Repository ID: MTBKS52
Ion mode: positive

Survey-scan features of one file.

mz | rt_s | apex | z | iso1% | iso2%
514.530 | 1028 | 1.7e1 | - | - | -
616.577 | 1028 | 4.9e1 | - | - | -
676.677 | 1028 | 4.5e1 | 1 | 48 | -
546.502 | 1028 | 3.1e1 | - | - | -
583.590 | 1028 | 2.8e1 | - | - | -
716.699 | 1028 | 2.5e1 | - | - | -
558.505 | 1028 | 2.4e1 | - | - | -
573.513 | 1028 | 1.9e1 | - | - | -
331.212 | 1028 | 1.5e1 | - | - | -
588.554 | 1029 | 3.9e1 | - | - | -
579.568 | 1029 | 3.6e1 | - | - | -
597.608 | 1029 | 3.0e1 | - | - | -
555.559 | 1029 | 2.6e1 | - | - | -
719.712 | 1029 | 1.4e1 | - | - | -
658.626 | 1029 | 4.6e1 | - | - | -
602.572 | 1029 | 4.5e1 | - | - | -
692.697 | 1029 | 3.3e1 | - | - | -
593.581 | 1029 | 3.2e1 | - | - | -
444.336 | 1029 | 2.4e1 | - | - | -
521.489 | 1029 | 2.0e1 | - | - | -
494.456 | 1029 | 1.8e1 | - | - | -
609.617 | 1030 | 4.3e1 | - | - | -
603.559 | 1030 | 2.9e1 | - | - | -
537.918 | 1030 | 2.7e1 | - | - | -
702.698 | 1030 | 2.7e1 | - | - | -
575.535 | 1030 | 2.6e1 | - | - | -
512.514 | 1030 | 2.4e1 | - | - | -
537.524 | 1030 | 2.3e1 | - | - | -
496.482 | 1030 | 2.3e1 | - | - | -
698.669 | 1030 | 2.2e1 | - | - | -
626.668 | 1030 | 1.8e1 | - | - | -
620.437 | 1030 | 1.0e1 | - | - | -
664.670 | 1030 | 5.1e1 | - | - | -
610.630 | 1030 | 4.5e1 | - | - | -
182.191 | 1030 | 3.3e1 | - | - | -
215.126 | 1030 | 3.1e1 | - | - | -
684.653 | 1030 | 2.6e1 | - | - | -
645.618 | 1030 | 2.5e1 | - | - | -
542.562 | 1030 | 2.2e1 | - | - | -
523.490 | 1030 | 2.1e1 | - | - | -
533.483 | 1030 | 1.9e1 | - | - | -
703.542 | 1030 | 1.6e1 | - | - | -
197.980 | 1030 | 1.5e1 | - | - | -
391.284 | 1030 | 1.5e1 | - | - | -
141.959 | 1030 | 1.2e1 | - | - | -
493.455 | 1030 | 1.2e1 | - | - | -
688.685 | 1031 | 3.3e1 | - | - | -
656.621 | 1031 | 3.0e1 | - | - | -
877.852 | 1031 | 1.5e1 | - | - | -
701.685 | 1031 | 1.4e1 | - | - | -
977.795 | 1031 | 1.2e1 | - | - | -
229.143 | 1031 | 4.1e1 | - | - | -
581.585 | 1031 | 3.9e1 | - | - | -
734.785 | 1031 | 3.2e1 | - | - | -
686.658 | 1031 | 2.9e1 | - | - | -
659.649 | 1031 | 2.6e1 | - | - | -
649.664 | 1031 | 2.3e1 | - | - | -
528.534 | 1031 | 2.0e1 | - | - | -
484.483 | 1031 | 1.4e1 | - | - | -
662.659 | 1032 | 5.1e1 | - | - | -
638.660 | 1032 | 5.0e1 | - | - | -
624.646 | 1032 | 4.8e1 | - | - | -
619.439 | 1032 | 2.7e1 | - | - | -
773.806 | 1032 | 2.1e1 | - | - | -
616.569 | 1033 | 4.6e1 | - | - | -
420.323 | 1033 | 4.2e1 | - | - | -
567.574 | 1033 | 3.4e1 | - | - | -
566.885 | 1033 | 2.8e1 | - | - | -
549.508 | 1033 | 2.6e1 | - | - | -
577.557 | 1033 | 2.3e1 | - | - | -
617.587 | 1033 | 2.2e1 | - | - | -
186.150 | 1033 | 1.8e1 | - | - | -
526.528 | 1033 | 4.5e1 | - | - | -
859.602 | 1033 | 3.9e1 | 1 | 75 | -
508.488 | 1033 | 3.1e1 | - | - | -
647.622 | 1033 | 2.9e1 | - | - | -
612.646 | 1033 | 2.3e1 | - | - | -
603.401 | 1033 | 1.8e1 | - | - | -
559.494 | 1033 | 1.7e1 | - | - | -
560.520 | 1034 | 3.5e1 | - | - | -
575.414 | 1034 | 3.2e1 | - | - | -
605.899 | 1034 | 2.6e1 | - | - | -
601.548 | 1034 | 2.5e1 | - | - | -
631.597 | 1034 | 2.2e1 | - | - | -
507.471 | 1034 | 1.6e1 | - | - | -
485.369 | 1034 | 1.6e1 | - | - | -
548.511 | 1034 | 4.1e1 | - | - | -
457.306 | 1034 | 2.4e1 | - | - | -
698.652 | 1034 | 2.3e1 | - | - | -
741.878 | 1034 | 1.7e1 | - | - | -
400.306 | 1034 | 1.6e1 | - | - | -
112.087 | 1034 | 1.5e1 | - | - | -
487.367 | 1035 | 5.1e1 | - | - | -
536.517 | 1035 | 4.5e1 | - | - | -
593.585 | 1035 | 4.3e1 | - | - | -
605.585 | 1035 | 3.4e1 | - | - | -
525.520 | 1035 | 3.0e1 | - | - | -
653.674 | 1035 | 2.6e1 | - | - | -
694.718 | 1035 | 2.6e1 | - | - | -
703.685 | 1035 | 2.3e1 | - | - | -
515.363 | 1035 | 2.3e1 | - | - | -
666.817 | 1035 | 1.9e1 | - | - | -
301.158 | 1035 | 1.4e1 | - | - | -
173.084 | 1035 | 9.7e0 | - | - | -
666.680 | 1035 | 3.8e1 | - | - | -
692.707 | 1035 | 2.7e1 | 1 | 70 | -
665.675 | 1035 | 2.6e1 | - | - | -
747.517 | 1035 | 2.3e1 | - | - | -
521.482 | 1035 | 1.8e1 | - | - | -
728.709 | 1035 | 1.7e1 | - | - | -
568.583 | 1036 | 5.1e1 | - | - | -
658.629 | 1036 | 4.6e1 | - | - | -
591.563 | 1036 | 3.0e1 | - | - | -
534.493 | 1036 | 2.7e1 | - | - | -
217.111 | 1036 | 2.4e1 | - | - | -
587.523 | 1036 | 2.2e1 | - | - | -
532.487 | 1036 | 2.0e1 | - | - | -
1103.734 | 1036 | 1.9e1 | - | - | -
671.642 | 1036 | 1.3e1 | - | - | -
694.504 | 1036 | 4.4e1 | - | - | -
663.665 | 1036 | 3.1e1 | - | - | -
597.620 | 1036 | 3.0e1 | - | - | -
570.595 | 1036 | 2.9e1 | - | - | -
512.523 | 1036 | 2.7e1 | - | - | -
695.497 | 1036 | 2.5e1 | - | - | -
494.468 | 1036 | 1.9e1 | - | - | -
732.747 | 1036 | 1.7e1 | - | - | -
259.148 | 1036 | 1.4e1 | - | - | -
731.726 | 1036 | 1.3e1 | - | - | -
229.141 | 1037 | 4.3e1 | - | - | -
522.505 | 1037 | 3.2e1 | - | - | -
561.509 | 1037 | 2.4e1 | - | - | -
682.626 | 1037 | 2.2e1 | - | - | -
400.319 | 1037 | 2.0e1 | - | - | -
509.488 | 1037 | 2.0e1 | - | - | -
484.487 | 1037 | 1.9e1 | - | - | -
480.455 | 1037 | 1.4e1 | - | - | -
688.676 | 1037 | 4.4e1 | - | - | -
633.610 | 1037 | 3.4e1 | - | - | -
510.501 | 1037 | 3.3e1 | - | - | -
702.687 | 1037 | 2.9e1 | - | - | -
508.939 | 1037 | 2.6e1 | - | - | -
684.631 | 1037 | 2.4e1 | - | - | -
533.478 | 1037 | 2.1e1 | - | - | -
680.471 | 1037 | 1.6e1 | - | - | -
365.893 | 1037 | 1.6e1 | - | - | -
444.343 | 1037 | 1.6e1 | - | - | -
391.290 | 1037 | 1.1e1 | - | - | -
674.653 | 1038 | 3.9e1 | - | - | -
401.949 | 1038 | 3.2e1 | - | - | -
617.594 | 1038 | 2.6e1 | - | - | -
687.658 | 1038 | 2.1e1 | - | - | -
660.639 | 1038 | 4.9e1 | 1 | 54 | -
644.605 | 1038 | 4.5e1 | - | - | -
304.974 | 1038 | 3.4e1 | - | - | -
575.418 | 1038 | 3.3e1 | - | - | -
751.536 | 1038 | 3.1e1 | - | - | -
642.591 | 1038 | 2.9e1 | - | - | -
589.543 | 1038 | 2.8e1 | - | - | -
680.706 | 1038 | 2.7e1 | - | - | -
577.549 | 1038 | 2.5e1 | - | - | -
102.092 | 1038 | 1.8e1 | - | - | -
141.961 | 1038 | 1.4e1 | - | - | -
839.648 | 1038 | 1.3e1 | - | - | -
602.570 | 1039 | 4.5e1 | - | - | -
523.503 | 1039 | 2.2e1 | - | - | -
558.491 | 1039 | 2.2e1 | - | - | -
488.365 | 1039 | 1.7e1 | - | - | -
877.826 | 1039 | 1.4e1 | - | - | -
440.946 | 1039 | 1.3e1 | - | - | -
630.605 | 1039 | 4.6e1 | - | - | -
565.546 | 1039 | 3.7e1 | - | - | -
614.550 | 1039 | 2.9e1 | - | - | -
197.977 | 1039 | 2.5e1 | - | - | -
575.537 | 1039 | 2.3e1 | - | - | -
383.275 | 1039 | 2.0e1 | - | - | -
215.122 | 1040 | 2.6e1 | - | - | -
639.671 | 1040 | 2.3e1 | - | - | -
570.605 | 1040 | 2.3e1 | - | - | -
689.689 | 1040 | 1.8e1 | - | - | -
414.276 | 1040 | 1.6e1 | - | - | -
559.391 | 1040 | 1.5e1 | - | - | -
662.658 | 1040 | 5.0e1 | 1 | 65 | 96
623.434 | 1040 | 4.5e1 | - | - | -
401.941 | 1040 | 3.7e1 | - | - | -
600.542 | 1040 | 2.7e1 | - | - | -
702.869 | 1040 | 2.1e1 | - | - | -
732.743 | 1040 | 1.6e1 | - | - | -
498.496 | 1041 | 2.3e1 | - | - | -
535.501 | 1041 | 2.3e1 | - | - | -
906.811 | 1041 | 1.2e1 | - | - | -
548.521 | 1041 | 4.1e1 | - | - | -
652.685 | 1041 | 3.5e1 | - | - | -
422.337 | 1041 | 2.8e1 | - | - | -
634.885 | 1041 | 2.7e1 | - | - | -
692.709 | 1041 | 2.7e1 | - | - | -
520.481 | 1041 | 2.6e1 | - | - | -
257.139 | 1041 | 1.9e1 | - | - | -
170.092 | 1041 | 1.4e1 | - | - | -
607.596 | 1042 | 4.2e1 | - | - | -
531.388 | 1042 | 4.0e1 | - | - | -
619.445 | 1042 | 2.5e1 | - | - | -
605.903 | 1042 | 2.5e1 | - | - | -
480.458 | 1042 | 1.9e1 | - | - | -
528.561 | 1042 | 1.4e1 | - | - | -
841.797 | 1042 | 1.4e1 | - | - | -
105.956 | 1042 | 1.0e1 | - | - | -
646.635 | 1042 | 4.5e1 | - | - | -
623.627 | 1042 | 4.4e1 | - | - | -
541.549 | 1042 | 3.2e1 | - | - | -
229.145 | 1042 | 2.9e1 | - | - | -
217.110 | 1042 | 2.7e1 | - | - | -
626.562 | 1042 | 2.5e1 | - | - | -
518.474 | 1042 | 2.4e1 | - | - | -
593.582 | 1043 | 3.9e1 | - | - | -
508.491 | 1043 | 3.0e1 | - | - | -
586.531 | 1043 | 2.8e1 | - | - | -
597.622 | 1043 | 2.4e1 | - | - | -
701.686 | 1043 | 2.1e1 | - | - | -
673.879 | 1043 | 2.1e1 | - | - | -
102.089 | 1043 | 2.0e1 | - | - | -
514.533 | 1043 | 1.9e1 | - | - | -
544.475 | 1043 | 1.9e1 | - | - | -
870.780 | 1043 | 1.5e1 | - | - | -
684.208 | 1043 | 3.9e1 | - | - | -
581.584 | 1043 | 3.7e1 | - | - | -
611.625 | 1043 | 3.0e1 | - | - | -
838.838 | 1043 | 2.0e1 | - | - | -
731.739 | 1043 | 1.3e1 | - | - | -
566.887 | 1044 | 4.4e1 | - | - | -
628.584 | 1044 | 3.4e1 | - | - | -
579.577 | 1044 | 3.1e1 | - | - | -
563.534 | 1044 | 2.6e1 | - | - | -
700.231 | 1044 | 2.5e1 | - | - | -
670.622 | 1044 | 2.5e1 | - | - | -
508.939 | 1044 | 2.0e1 | - | - | -
471.337 | 1044 | 1.9e1 | - | - | -
433.335 | 1044 | 1.9e1 | - | - | -
444.334 | 1044 | 1.9e1 | - | - | -
669.630 | 1044 | 1.0e1 | - | - | -
498.905 | 1044 | 4.3e1 | - | - | -
637.641 | 1044 | 4.2e1 | - | - | -
823.543 | 1044 | 3.5e1 | - | - | -
546.493 | 1044 | 2.6e1 | - | - | -
547.499 | 1044 | 2.4e1 | - | - | -
603.568 | 1044 | 2.4e1 | - | - | -
525.524 | 1044 | 2.3e1 | - | - | -
326.876 | 1044 | 2.2e1 | - | - | -
365.887 | 1044 | 1.3e1 | - | - | -
469.934 | 1045 | 4.6e1 | - | - | -
688.670 | 1045 | 3.9e1 | - | - | -
699.221 | 1045 | 3.5e1 | - | - | -
600.551 | 1045 | 3.2e1 | - | - | -
631.603 | 1045 | 2.5e1 | - | - | -
103.957 | 1045 | 1.9e1 | - | - | -
559.501 | 1045 | 1.5e1 | - | - | -
315.186 | 1045 | 1.0e1 | - | - | -
576.544 | 1045 | 5.1e1 | - | - | -
419.317 | 1045 | 5.0e1 | - | - | -
623.444 | 1045 | 5.0e1 | - | - | -
568.575 | 1045 | 4.8e1 | - | - | -
652.668 | 1045 | 4.6e1 | - | - | -
647.641 | 1045 | 2.4e1 | - | - | -
802.799 | 1045 | 1.7e1 | - | - | -
717.717 | 1045 | 1.6e1 | - | - | -
511.498 | 1045 | 1.6e1 | - | - | -
507.470 | 1045 | 1.4e1 | - | - | -
1021.658 | 1046 | 5.0e1 | - | - | -
698.221 | 1046 | 3.5e1 | - | - | -
685.203 | 1046 | 2.8e1 | - | - | -
570.591 | 1046 | 2.7e1 | - | - | -
611.616 | 1046 | 2.7e1 | - | - | -
259.154 | 1046 | 1.8e1 | - | - | -
714.693 | 1046 | 1.7e1 | - | - | -
1023.675 | 1046 | 1.4e1 | - | - | -
462.855 | 1046 | 1.4e1 | - | - | -
816.607 | 1046 | 1.3e1 | - | - | -
664.682 | 1046 | 4.3e1 | - | - | -
574.536 | 1046 | 3.9e1 | - | - | -
524.510 | 1046 | 3.5e1 | - | - | -
581.594 | 1046 | 3.3e1 | - | - | -
633.617 | 1046 | 3.2e1 | - | - | -
551.536 | 1046 | 2.8e1 | - | - | -
645.601 | 1046 | 2.3e1 | - | - | -
391.284 | 1046 | 1.1e1 | - | - | -
687.178 | 1046 | 9.1e0 | - | - | -
623.625 | 1047 | 4.6e1 | - | - | -
704.693 | 1047 | 2.8e1 | - | - | -
494.462 | 1047 | 2.3e1 | - | - | -
236.979 | 1047 | 2.1e1 | - | - | -
359.236 | 1047 | 1.9e1 | - | - | -
339.345 | 1047 | 1.8e1 | - | - | -
504.451 | 1047 | 1.6e1 | - | - | -
627.566 | 1047 | 1.5e1 | - | - | -
304.304 | 1047 | 1.2e1 | - | - | -
524.834 | 1047 | 9.1e0 | - | - | -
658.624 | 1047 | 4.6e1 | - | - | -
560.517 | 1047 | 3.6e1 | - | - | -
555.571 | 1047 | 2.2e1 | - | - | -
693.701 | 1047 | 2.1e1 | - | - | -
587.544 | 1047 | 2.0e1 | - | - | -
112.088 | 1047 | 1.4e1 | - | - | -
538.537 | 1048 | 5.1e1 | - | - | -
664.666 | 1048 | 4.4e1 | 1 | 60 | -
229.142 | 1048 | 3.4e1 | - | - | -
649.646 | 1048 | 3.4e1 | - | - | -
581.583 | 1048 | 3.1e1 | - | - | -
546.501 | 1048 | 3.0e1 | - | - | -
702.866 | 1048 | 2.5e1 | - | - | -
670.639 | 1048 | 2.4e1 | - | - | -
603.575 | 1048 | 2.2e1 | - | - | -
496.488 | 1048 | 2.2e1 | 1 | 36 | -
1221.761 | 1048 | 2.0e1 | - | - | -
527.546 | 1048 | 1.6e1 | - | - | -
548.518 | 1048 | 4.7e1 | - | - | -
540.550 | 1048 | 4.4e1 | - | - | -
688.679 | 1048 | 4.4e1 | - | - | -
597.607 | 1048 | 3.4e1 | - | - | -
215.125 | 1048 | 3.2e1 | - | - | -
690.677 | 1048 | 3.1e1 | - | - | -
678.689 | 1049 | 3.9e1 | - | - | -
597.619 | 1049 | 3.4e1 | - | - | -
686.663 | 1049 | 3.3e1 | - | - | -
455.322 | 1049 | 3.1e1 | - | - | -
520.487 | 1049 | 2.8e1 | - | - | -
730.717 | 1049 | 2.0e1 | - | - | -
841.808 | 1049 | 1.1e1 | - | - | -
421.333 | 1049 | 3.5e1 | - | - | -
668.599 | 1049 | 2.4e1 | - | - | -
537.909 | 1049 | 2.3e1 | - | - | -
838.834 | 1049 | 1.8e1 | - | - | -
639.520 | 1049 | 1.7e1 | - | - | -
400.316 | 1049 | 1.1e1 | - | - | -
616.577 | 1050 | 4.6e1 | 1 | 57 | -
823.551 | 1050 | 4.4e1 | - | - | -
534.503 | 1050 | 4.3e1 | - | - | -
600.550 | 1050 | 3.1e1 | - | - | -
605.897 | 1050 | 3.1e1 | - | - | -
551.529 | 1050 | 2.5e1 | - | - | -
530.469 | 1050 | 1.9e1 | - | - | -
495.464 | 1050 | 1.6e1 | - | - | -
365.895 | 1050 | 1.5e1 | - | - | -
602.568 | 1050 | 3.5e1 | - | - | -
734.761 | 1050 | 2.8e1 | - | - | -
496.476 | 1050 | 2.7e1 | - | - | -
589.546 | 1050 | 2.5e1 | - | - | -
770.852 | 1050 | 2.4e1 | - | - | -
679.688 | 1050 | 2.0e1 | - | - | -
1023.647 | 1050 | 1.8e1 | - | - | -
720.734 | 1050 | 1.5e1 | - | - | -
229.145 | 1051 | 3.5e1 | - | - | -
691.695 | 1051 | 2.2e1 | - | - | -
484.490 | 1051 | 1.4e1 | - | - | -
676.677 | 1051 | 4.8e1 | - | - | -
619.596 | 1051 | 3.8e1 | - | - | -
595.601 | 1051 | 3.6e1 | - | - | -
623.636 | 1051 | 3.1e1 | - | - | -
520.477 | 1051 | 2.9e1 | - | - | -
663.678 | 1051 | 2.9e1 | - | - | -
675.672 | 1051 | 2.2e1 | - | - | -
555.447 | 1051 | 1.3e1 | - | - | -
331.210 | 1051 | 1.2e1 | - | - | -
480.459 | 1051 | 1.1e1 | - | - | -
508.481 | 1052 | 3.5e1 | - | - | -
549.506 | 1052 | 3.4e1 | - | - | -
304.977 | 1052 | 2.8e1 | - | - | -
640.661 | 1052 | 2.7e1 | - | - | -
326.888 | 1052 | 2.3e1 | - | - | -
612.639 | 1052 | 2.3e1 | - | - | -
758.722 | 1052 | 1.5e1 | - | - | -
630.758 | 1052 | 1.2e1 | - | - | -
141.958 | 1052 | 1.0e1 | - | - | -
568.586 | 1052 | 4.8e1 | - | - | -
362.925 | 1052 | 4.7e1 | - | - | -
586.530 | 1052 | 2.4e1 | - | - | -
217.104 | 1052 | 2.2e1 | - | - | -
689.688 | 1052 | 1.5e1 | - | - | -
722.427 | 1052 | 1.1e1 | - | - | -
524.520 | 1053 | 4.5e1 | - | - | -
605.587 | 1053 | 3.3e1 | - | - | -
591.569 | 1053 | 2.9e1 | - | - | -
611.630 | 1053 | 2.8e1 | - | - | -
702.693 | 1053 | 2.7e1 | - | - | -
537.510 | 1053 | 2.7e1 | - | - | -
545.498 | 1053 | 1.9e1 | - | - | -
659.632 | 1053 | 1.9e1 | - | - | -
504.460 | 1053 | 1.2e1 | - | - | -
674.660 | 1053 | 4.5e1 | - | - | -
567.576 | 1053 | 2.5e1 | - | - | -
506.473 | 1053 | 2.2e1 | - | - | -
301.153 | 1053 | 1.8e1 | - | - | -
618.608 | 1054 | 5.0e1 | - | - | -
443.330 | 1054 | 2.6e1 | - | - | -
603.565 | 1054 | 2.4e1 | - | - | -
542.565 | 1054 | 2.3e1 | - | - | -
558.500 | 1054 | 2.1e1 | - | - | -
102.092 | 1054 | 1.5e1 | - | - | -
550.531 | 1054 | 5.1e1 | - | - | -
554.557 | 1054 | 4.7e1 | - | - | -
574.533 | 1054 | 4.3e1 | - | - | -
